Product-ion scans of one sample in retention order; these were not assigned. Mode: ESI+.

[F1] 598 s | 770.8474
158.964	17
200.950	7
226.952	100
227.951	6
244.976	3
294.934	11
298.019	2
362.920	17
430.915	12

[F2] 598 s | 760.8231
158.935	4
158.966	14
177.021	4
200.951	20
216.920	47
218.922	9
226.949	100
227.955	7
270.976	5
284.885	6
285.009	5
294.942	6
352.901	16
362.916	9
366.885	4
404.915	5
420.876	8
420.987	5
430.902	4
472.897	4
514.812	4

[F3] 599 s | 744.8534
134.998	10
158.964	11
184.076	5
200.953	100
201.957	7
216.924	5
218.925	3
226.956	25
227.960	4
266.936	5
268.941	3
269.986	3
270.974	24
310.934	3
320.844	4
336.849	5
336.873	4
336.925	29
362.931	9
404.915	7
463.820	3
472.900	4
472.968	3

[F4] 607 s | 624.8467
101.995	3
125.982	3
158.968	15
200.948	10
204.971	4
206.972	3
216.923	22
217.926	5
218.921	4
226.954	30
248.977	3
250.909	4
265.948	3
294.935	4
311.279	6
311.306	4
331.943	3
340.357	11
352.891	4
353.968	4
362.931	3
393.966	10
413.990	4
415.892	3
476.001	7
477.991	11
478.999	3
494.007	4
539.997	20
541.008	5
553.468	3
557.976	4
558.024	9
621.877	3
622.032	100
623.041	23

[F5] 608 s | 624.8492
129.909	2
134.993	3
143.931	2
158.961	13
168.005	2
190.975	2
200.953	13
209.953	3
216.857	3
216.890	3
216.924	24
218.923	8
226.953	47
247.927	2
270.967	3
311.279	2
331.974	4
340.278	3
340.356	4
352.916	2
353.952	3
356.149	3
455.956	5
455.999	3
475.994	3
477.013	2
477.977	4
478.993	4
540.012	22
541.021	4
557.989	6
558.034	7
621.926	8
622.027	100
623.017	9
623.044	12

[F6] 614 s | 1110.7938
135.007	8
158.965	31
200.961	5
216.933	8
226.912	11
226.951	100
270.960	12
294.923	11
294.949	10
298.038	5
327.036	5
352.890	7
362.927	62
363.936	10
364.918	6
430.915	76
431.918	5
446.905	6
472.894	5
481.857	5
488.846	5
498.887	30
501.961	6
540.890	5
566.888	30
634.851	15
634.887	15
693.846	5
702.811	9
702.867	17
770.868	21
772.830	6
780.771	5
882.731	5
909.782	6
974.005	5

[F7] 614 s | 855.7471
135.005	9
151.151	5
158.968	12
174.955	8
200.955	16
216.929	10
218.915	6
226.903	8
226.953	100
230.977	5
242.932	8
243.936	16
244.976	7
270.979	14
294.944	11
307.997	5
310.917	9
310.943	9
311.931	5
336.885	5
336.935	7
346.823	5
362.923	24
378.913	19
379.924	13
380.935	11
430.918	6
446.887	7
448.942	10
518.923	5
577.515	11
638.842	5
855.746	22

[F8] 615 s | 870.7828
135.002	4
158.966	16
200.949	15
216.925	5
226.954	100
236.163	4
258.901	4
270.979	10
271.980	4
294.943	15
326.901	5
335.945	4
336.928	5
352.905	5
362.924	24
379.899	4
392.893	6
394.884	8
394.949	4
396.863	4
397.073	5
406.950	4
430.911	12
460.970	6
472.910	4
498.874	6
498.908	5
566.889	4

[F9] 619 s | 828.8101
132.000	5
158.964	26
200.920	5
200.953	25
213.947	5
216.924	39
218.922	8
226.909	9
226.956	100
270.977	11
282.943	6
284.908	15
294.924	6
336.941	7
352.900	28
354.884	5
362.889	7
362.926	19
391.865	5
404.923	7
420.876	16
422.852	5
430.913	9
437.186	6
472.913	6
488.860	5
490.877	8
518.895	5
825.590	5
826.493	5

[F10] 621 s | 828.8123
158.961	11
162.049	4
175.033	4
200.949	10
207.018	4
216.921	34
218.922	17
226.951	100
227.958	6
259.917	4
265.975	4
270.974	6
284.910	5
294.941	5
310.940	7
336.912	4
338.907	4
352.865	5
352.903	17
353.237	5
353.904	8
354.906	9
362.933	15
420.845	6
420.880	22
421.880	5
430.918	15
524.284	4
528.815	5

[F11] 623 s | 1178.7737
132.971	6
158.964	9
226.952	100
244.984	6
294.930	16
362.918	28
406.934	7
430.852	6
430.912	71
498.840	12
498.894	31
566.834	7
566.883	17
567.893	5
634.860	18
702.859	17
760.812	5
770.748	6
770.872	10
771.865	7
814.856	5
838.845	7
884.735	7
1114.660	5

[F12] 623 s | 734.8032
135.008	8
158.965	35
176.061	5
200.949	14
216.928	6
226.906	6
226.951	100
227.953	6
239.026	4
243.944	4
270.977	12
294.911	5
294.945	4
316.874	4
325.003	4
336.920	4
362.904	4
362.937	8
394.879	4
430.916	6
438.919	3
461.903	3

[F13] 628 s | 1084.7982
134.999	6
158.932	6
158.963	39
200.938	9
226.951	100
227.966	7
270.976	19
272.991	7
336.919	13
362.925	8
404.915	21
406.971	10
410.844	9
430.914	8
437.199	6
472.903	11
474.934	19
490.846	5
498.901	11
540.905	14
608.853	12
608.884	11
610.890	8
614.873	6
673.280	6
676.878	19
814.894	6
838.854	8
855.781	6
881.711	6
881.797	7
882.805	7

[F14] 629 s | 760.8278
134.021	4
134.996	5
158.965	15
200.955	20
201.013	4
216.899	6
216.926	33
218.922	8
226.953	100
270.979	4
282.957	4
283.985	4
294.910	7
336.880	4
336.939	4
352.903	7
354.885	9
362.923	11
418.830	4
420.866	4
430.914	6
437.178	5
490.942	4
673.494	3

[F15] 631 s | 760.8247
135.003	7
148.037	4
158.968	28
200.951	19
216.926	48
217.927	5
218.918	12
226.793	5
226.952	100
227.953	8
270.975	16
284.964	5
285.005	5
289.005	4
294.936	9
330.253	5
336.918	8
349.989	5
352.908	13
353.874	7
354.892	7
362.932	12
404.903	5
420.882	9
421.956	5
472.886	5
556.837	6
628.443	4

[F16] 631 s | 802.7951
95.087	5
158.966	24
176.068	9
184.075	5
200.957	24
216.926	11
218.918	6
226.873	4
226.953	100
256.980	5
270.977	16
294.948	9
301.198	4
336.924	8
362.928	13
394.888	5
430.902	7
566.881	6

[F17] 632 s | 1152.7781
134.990	7
158.961	27
226.952	100
270.975	9
294.870	6
294.931	11
336.918	7
362.920	19
367.916	7
404.934	8
406.941	8
430.921	19
472.889	10
474.926	13
498.886	8
540.892	25
542.933	12
558.844	7
566.897	7
577.526	6
608.876	14
614.810	5
627.803	6
676.864	11
678.892	8
744.859	7
855.763	5
856.769	9
881.751	11
884.963	6

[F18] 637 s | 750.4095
135.006	3
153.053	3
158.966	8
184.078	3
200.959	13
216.924	9
218.908	3
218.923	4
226.952	14
270.975	13
336.945	3
394.866	3
411.217	3
414.933	3
439.124	3
693.355	3
695.352	5
709.378	100
710.266	3
710.390	51
711.368	51
712.334	5
712.381	19
713.379	4
750.413	3

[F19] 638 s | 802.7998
135.002	6
158.964	29
177.010	5
184.036	5
184.078	6
200.949	17
226.955	100
227.961	6
270.980	9
282.973	5
294.940	12
336.879	5
362.925	14
394.866	7
430.896	7
430.921	13
464.971	5
472.894	5
529.871	5
530.898	5

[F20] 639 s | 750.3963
135.006	8
136.005	4
158.964	7
200.954	6
218.922	4
226.888	4
226.949	12
243.946	4
269.986	3
270.976	10
274.009	3
338.962	3
362.935	5
392.892	3
394.760	3
446.913	4
600.778	3
709.152	3
709.261	9
709.382	100
710.377	38
711.255	5
711.386	42
712.031	3
712.352	7
712.394	6
713.340	3
713.386	4
748.546	3

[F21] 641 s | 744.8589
135.005	10
158.966	8
184.080	7
200.956	100
201.959	11
218.929	7
226.953	28
268.941	6
269.984	6
270.979	45
280.991	6
336.927	26
337.941	6
338.967	5
370.312	5
377.243	5
404.847	7
404.905	12
430.844	4
447.909	5
472.908	10

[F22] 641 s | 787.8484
134.020	6
158.963	34
184.081	11
200.957	7
226.954	100
243.947	27
244.978	12
246.024	5
270.977	10
294.937	6
312.040	14
312.970	6
354.884	6
362.928	6
363.927	6
378.913	9
380.957	7
430.905	12
447.909	7
458.841	5
582.961	5

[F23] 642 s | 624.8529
134.990	3
148.946	3
158.963	21
168.011	3
200.953	17
216.924	19
218.927	8
226.915	4
226.949	34
246.000	3
269.924	3
286.055	4
291.924	3
292.935	6
294.934	3
311.292	4
314.958	6
320.992	3
340.348	4
352.901	4
383.113	3
393.969	5
415.973	3
421.229	3
455.996	5
477.973	8
478.982	3
540.007	31
540.610	3
540.972	3
540.996	4
557.989	4
558.021	5
621.917	7
622.029	100
623.035	21

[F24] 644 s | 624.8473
158.964	16
200.956	11
216.925	18
217.919	2
226.954	17
240.953	2
249.956	2
253.937	2
270.957	2
284.971	3
288.162	4
289.952	2
311.292	3
331.947	5
337.958	2
340.354	3
351.949	5
353.896	2
373.970	2
393.959	8
414.967	2
415.961	2
455.977	5
457.990	2
475.940	5
475.992	3
477.975	6
540.003	10
541.013	3
557.909	2
558.019	4
621.805	4
621.862	5
622.028	100
622.969	5
623.032	15

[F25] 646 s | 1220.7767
135.006	8
158.966	19
216.915	5
226.903	9
226.955	100
270.977	6
294.944	12
336.925	7
345.040	6
362.934	7
374.880	5
404.910	6
420.878	6
430.895	7
472.892	11
474.946	6
498.903	6
540.895	9
542.925	9
566.891	6
608.849	8
625.531	5
628.872	8
678.858	7
678.895	8
702.875	8
744.844	6
744.884	5
746.894	9
812.834	8
838.852	6
856.746	6
875.998	5
878.939	6
881.776	6
948.817	7

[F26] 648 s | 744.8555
135.003	16
158.963	21
200.953	100
223.057	5
226.951	26
269.992	6
270.975	33
284.900	5
336.867	7
336.929	46
337.925	6
362.914	5
404.907	9
606.907	7

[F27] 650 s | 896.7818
135.002	10
158.966	10
200.940	8
216.918	18
226.954	100
270.977	10
284.917	8
285.010	5
294.941	10
336.921	8
352.877	12
354.883	9
362.925	20
404.933	6
406.954	7
419.021	6
420.888	9
422.856	6
430.919	6
472.890	7
488.810	6
488.876	6
498.860	6
498.906	6
540.855	5
556.854	6
829.700	7
894.790	5

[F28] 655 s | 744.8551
134.985	7
135.007	22
158.964	18
184.081	6
200.897	9
200.952	100
226.902	8
226.950	46
266.971	6
268.954	6
270.976	42
271.967	6
336.862	7
336.921	28
337.853	6
404.903	10
472.914	6

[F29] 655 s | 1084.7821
111.087	6
158.965	31
200.953	8
226.951	100
270.954	6
270.989	9
294.916	6
336.922	10
338.916	7
338.968	5
362.923	17
404.888	7
406.906	5
430.908	23
472.899	19
473.896	13
473.986	5
474.905	6
474.953	12
498.887	9
540.887	16
542.900	7
542.934	6
566.891	10
607.882	5
608.830	5
608.868	17
634.864	9
702.819	7
857.750	6
881.712	6
881.775	7

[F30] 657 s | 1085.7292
135.003	4
158.965	60
187.013	4
200.945	6
226.952	100
243.942	7
270.977	11
336.912	5
362.929	16
404.886	8
404.916	12
406.956	5
430.911	6
472.853	9
472.893	9
474.927	8
475.933	4
481.188	4
540.887	9
566.886	5
610.892	7
676.870	9
700.864	4
855.617	4
856.652	4
881.759	10
882.756	5

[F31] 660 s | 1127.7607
100.850	5
158.965	13
226.949	100
270.977	9
294.940	8
312.030	5
314.981	5
336.933	5
362.930	7
404.907	7
420.943	5
430.897	13
446.992	5
447.879	6
498.902	5
515.965	6
556.875	6
566.852	6
566.886	6
583.905	7
583.984	5
584.870	6
634.888	9
652.937	5
714.725	5
770.837	5
856.646	5
856.780	7
881.716	5
881.782	6

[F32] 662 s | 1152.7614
158.960	6
200.946	7
226.952	100
270.976	8
294.938	23
336.945	5
362.884	6
362.932	22
396.818	5
404.912	8
406.938	7
430.836	6
430.917	16
472.901	12
474.934	6
540.883	7
556.805	7
608.880	9
610.909	7
676.853	9
814.845	5
855.742	6
881.745	18
923.833	7

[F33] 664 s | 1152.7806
135.002	8
158.963	12
226.952	100
244.977	5
270.982	9
294.936	5
336.915	6
336.948	5
352.879	7
362.926	16
404.912	12
430.853	5
430.908	12
472.798	6
472.902	15
474.888	6
474.942	8
540.891	11
541.946	6
577.045	6
656.844	5
676.855	8
676.895	6
702.862	8
812.825	5
881.773	7
906.834	7

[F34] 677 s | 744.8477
134.022	4
135.003	26
156.986	4
158.965	24
200.952	100
226.908	6
226.957	24
248.989	4
268.954	8
269.994	4
270.981	37
272.971	5
294.945	5
336.863	4
336.924	14
337.895	4
339.158	4
362.927	4
406.962	5

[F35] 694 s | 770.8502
158.967	15
226.951	100
227.953	3
294.935	5
362.923	19
430.913	6

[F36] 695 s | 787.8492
135.003	13
158.928	6
158.962	9
159.965	9
176.071	16
184.069	9
200.953	6
226.952	100
243.939	32
244.969	10
270.984	9
294.930	8
299.121	5
311.934	7
312.042	8
324.193	6
352.886	5
362.923	7
379.904	6
430.919	12
447.889	9
556.861	5

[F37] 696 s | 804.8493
134.980	5
157.982	4
158.966	14
226.914	16
226.951	100
270.984	4
294.945	12
302.972	5
329.089	4
336.926	5
362.927	39
430.681	6
430.821	4
430.911	23
462.196	4
465.232	4
498.909	11
566.885	7
591.130	4
702.869	6
739.636	5

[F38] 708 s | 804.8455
226.952	100
227.958	8
243.942	7
285.013	5
294.928	10
315.012	5
326.924	5
336.923	5
362.855	7
362.926	33
430.862	4
430.918	34
432.898	8
463.192	4
472.906	4
498.842	5
498.903	4
566.884	6

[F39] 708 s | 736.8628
158.968	23
159.939	4
226.953	100
227.961	5
243.943	7
263.033	7
270.984	6
294.940	8
312.040	6
362.858	4
362.921	20
396.966	5
420.978	4
430.906	21
498.908	5

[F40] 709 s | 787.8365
158.966	33
162.046	5
176.062	15
200.958	10
201.063	4
226.952	100
227.955	16
240.976	4
243.946	18
244.987	12
255.870	6
255.983	5
294.936	6
296.016	5
301.206	4
311.961	5
312.017	5
312.039	11
362.935	6
378.907	5
379.907	9
430.899	5
447.901	6
465.235	4

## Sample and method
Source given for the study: animalia
Acquired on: maXis
Preparation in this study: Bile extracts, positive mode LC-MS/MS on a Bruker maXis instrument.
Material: bile
Method: positive mode LC-MS/MS, maXis
Study: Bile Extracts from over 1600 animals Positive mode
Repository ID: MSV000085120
